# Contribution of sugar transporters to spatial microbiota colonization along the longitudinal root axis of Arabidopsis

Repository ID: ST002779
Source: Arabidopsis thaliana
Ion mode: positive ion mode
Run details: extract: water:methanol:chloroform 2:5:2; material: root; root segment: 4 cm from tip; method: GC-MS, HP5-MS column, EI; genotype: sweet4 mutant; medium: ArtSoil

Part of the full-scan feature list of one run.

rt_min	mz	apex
16.24	433.2	1.7e4
16.24	367.2	1.6e4
16.24	291.1	1.3e4
16.25	221.1	1.8e4
16.26	355.1	2.5e4
16.26	281.0	1.5e4
16.27	232.1	1.5e4
16.43	319.2	2.1e4
16.43	205.1	1.3e4
16.89	117.0	1.4e4
16.90	314.3	2.0e4
16.96	333.1	2.1e4
17.05	117.0	7.0e5
17.05	132.0	4.0e5
17.05	73.1	4.0e5
17.05	75.0	2.9e5
17.05	129.0	2.8e5
17.05	145.1	2.7e5
17.05	131.0	1.0e5
17.05	133.0	9.1e4
17.05	297.3	4.7e4
17.05	83.1	4.0e4
17.05	97.1	3.8e4
17.05	116.1	3.7e4
17.05	95.1	3.4e4
17.05	185.1	3.3e4
17.05	98.1	3.0e4
17.05	159.1	2.9e4
17.05	81.1	2.7e4
17.05	134.0	2.5e4
17.05	143.0	2.4e4
17.05	71.1	2.2e4
17.05	111.1	2.2e4
17.05	67.1	2.1e4
17.05	171.1	1.9e4
17.05	72.1	1.6e4
17.05	109.1	1.5e4
17.05	61.0	1.5e4
17.05	89.0	1.3e4
17.05	241.1	1.3e4
17.05	70.1	1.3e4
17.05	341.3	8.3e5
17.05	356.3	1.1e5
17.05	201.1	9.9e4
17.05	69.1	6.2e4
17.05	313.2	5.3e4
17.05	187.1	3.3e4
17.05	257.2	3.2e4
17.05	243.1	1.9e4
17.05	84.1	1.8e4
17.05	271.2	1.5e4
17.05	85.1	1.4e4
17.05	105.0	1.4e4
17.05	215.1	1.2e4
17.09	227.0	2.8e4
17.09	211.0	1.9e4
17.09	299.1	3.4e4
17.09	315.1	2.2e4
17.09	191.1	1.3e4
17.12	242.1	3.4e4
17.12	156.1	2.5e4
17.12	183.1	1.7e4
17.12	128.1	1.7e4
17.12	325.1	1.6e4
17.12	414.2	1.0e5
17.19	333.1	2.2e4
17.19	103.0	1.4e4
17.29	281.0	1.9e4
17.29	355.1	2.8e4
17.29	429.1	2.6e4
17.29	221.1	2.2e4
17.91	387.2	2.0e4
17.91	73.1	4.4e4
17.91	299.1	2.4e4
18.24	73.1	6.2e4
18.24	281.0	4.7e4
18.24	221.1	4.4e4
18.24	355.1	4.0e4
18.24	429.1	3.9e4
18.24	341.0	1.4e4
18.24	503.2	1.8e4
18.55	318.1	1.5e4
19.01	204.1	1.4e4
19.10	361.2	1.7e4
19.10	217.1	1.3e4
19.12	73.1	8.7e4
19.13	355.1	1.1e5
19.13	221.1	9.2e4
19.13	281.0	8.0e4
19.13	429.1	5.3e4
19.13	295.1	2.7e4
19.13	503.2	2.4e4
19.13	341.0	2.3e4
19.13	267.0	1.3e4
19.51	186.1	1.5e4
19.95	117.0	2.3e4
19.95	131.0	2.3e4
19.96	361.2	9.5e5
19.96	73.1	3.7e5
19.96	217.1	3.4e5
19.96	147.1	3.0e5
19.96	437.2	1.5e5
19.96	271.1	1.3e5
19.96	169.1	1.1e5
19.96	103.0	8.5e4
19.96	129.0	7.5e4
19.96	243.1	7.1e4
19.96	451.3	6.1e4
19.96	191.1	6.1e4
19.96	319.2	5.6e4
19.96	204.1	3.4e4
19.96	205.1	3.4e4
19.96	331.1	2.8e4
19.96	230.1	2.8e4
19.96	133.0	2.7e4
19.96	189.1	2.5e4
19.96	245.1	2.2e4
19.96	320.1	2.2e4
19.96	257.1	2.0e4
19.96	229.1	2.0e4
19.96	157.0	1.9e4
19.96	231.1	1.8e4
19.96	143.0	1.4e4
19.96	305.1	1.2e4
19.96	355.1	1.7e5
19.96	221.1	1.5e5
19.96	429.1	1.2e5
19.96	281.0	1.1e5
19.96	295.1	4.7e4
19.96	341.0	3.5e4
19.96	369.1	2.2e4
19.96	267.0	1.9e4
19.96	401.0	1.6e4
19.96	415.1	1.5e4
19.96	327.0	1.3e4
19.96	503.2	2.8e4
20.01	239.2	1.6e4
20.10	239.2	2.3e4
20.57	70.1	1.4e4
20.57	112.1	1.3e4
20.57	185.1	4.9e4
20.66	204.1	2.6e4
20.66	361.2	1.9e4
20.66	217.1	1.5e4
20.74	221.1	1.5e5
20.74	355.1	1.4e5
20.74	281.0	1.2e5
20.74	73.1	1.2e5
20.74	429.1	1.1e5
20.74	295.1	4.6e4
20.74	503.2	4.0e4
20.74	341.0	3.5e4
20.74	431.1	3.4e4
20.74	369.1	2.2e4
20.74	267.0	1.9e4
20.74	415.1	1.6e4
20.74	401.0	1.4e4
20.74	505.2	1.5e4
20.74	327.0	1.4e4
21.11	267.2	2.4e4
21.11	201.2	1.3e4
21.19	201.1	1.7e4
21.19	341.2	1.3e4
21.19	267.2	2.7e4
21.46	355.1	1.2e5
21.46	221.1	1.2e5
21.46	281.0	1.0e5
21.46	73.1	9.4e4
21.46	295.1	4.2e4
21.46	341.0	3.0e4
21.46	369.1	1.9e4
21.46	267.0	1.8e4
21.47	429.1	8.1e4
21.47	503.2	3.0e4
21.47	431.1	2.5e4
21.62	204.1	1.8e4
21.62	191.0	2.4e4
21.62	217.1	2.3e4
21.94	73.1	6.4e4
21.94	324.1	3.6e4
21.94	217.1	3.5e4
21.94	129.0	1.4e4
21.94	103.0	1.3e4
21.94	169.1	1.2e4
21.95	361.2	3.2e4
21.99	217.1	3.1e4
21.99	204.1	1.5e5
21.99	191.1	3.5e4
22.15	73.1	8.4e4
22.15	267.0	1.6e4
22.15	221.1	1.0e5
22.15	355.1	9.5e4
22.15	281.0	9.0e4
22.15	429.1	6.7e4
22.15	295.1	3.4e4
22.15	341.0	2.5e4
22.15	503.2	2.2e4
22.15	369.1	1.6e4
22.17	361.2	1.5e4
22.75	217.1	1.6e4
